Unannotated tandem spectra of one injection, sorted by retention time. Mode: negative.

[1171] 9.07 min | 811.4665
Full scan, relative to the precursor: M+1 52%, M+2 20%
major (over 10%)	811.4661 / 126.9051 / 641.3841
minor (up to 10%)	281.2482 / 267.1989

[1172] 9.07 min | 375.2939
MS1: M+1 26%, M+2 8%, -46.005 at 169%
major (over 10%)	281.2512

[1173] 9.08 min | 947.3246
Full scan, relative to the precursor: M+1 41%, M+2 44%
major (over 10%)	947.3201 / 126.9054 / 944.8116 / 473.3838

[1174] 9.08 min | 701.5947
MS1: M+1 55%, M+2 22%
major (over 10%)	641.5736 / 642.5781 / 643.5809 / 126.9030 / 312.2915 / 304.9937
minor (up to 10%)	241.0051 / 644.5804 / 313.2970

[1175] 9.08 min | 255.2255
major (over 10%)	237.2236

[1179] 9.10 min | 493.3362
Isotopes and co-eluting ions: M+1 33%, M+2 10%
major (over 10%)	493.3354 / 363.1808
minor (up to 10%)	491.3205 / 332.3861 / 433.2580

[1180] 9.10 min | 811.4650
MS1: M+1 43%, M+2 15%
major (over 10%)	811.4610
minor (up to 10%)	126.9052 / 491.3180 / 140.9203 / 767.4514

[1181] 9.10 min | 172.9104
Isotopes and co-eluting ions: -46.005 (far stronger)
major (over 10%)	155.9457

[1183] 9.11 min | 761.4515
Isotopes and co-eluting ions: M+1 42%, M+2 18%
major (over 10%)	761.4533 / 126.9056 / 255.2327 / 161.0989

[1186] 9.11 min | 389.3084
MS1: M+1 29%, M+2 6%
major (over 10%)	329.2815

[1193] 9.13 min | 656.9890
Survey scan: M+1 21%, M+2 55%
major (over 10%)	126.9048 / 655.4199
minor (up to 10%)	437.2560 / 196.8415 / 347.2339

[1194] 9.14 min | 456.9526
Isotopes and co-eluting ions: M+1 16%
major (over 10%)	456.9527 / 126.9053
minor (up to 10%)	409.2648

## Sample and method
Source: Asparagopsis taxiformis
Instrument: Bruker timsTOF
Run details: extract: crude extract; sampling year: 2021; time: Winter; material: gametophyte thalli; temp: 20; chromatography: Reversed phase; Phenomenex Kinetex C18 (50 x 2.1mm,1.7um)
Study: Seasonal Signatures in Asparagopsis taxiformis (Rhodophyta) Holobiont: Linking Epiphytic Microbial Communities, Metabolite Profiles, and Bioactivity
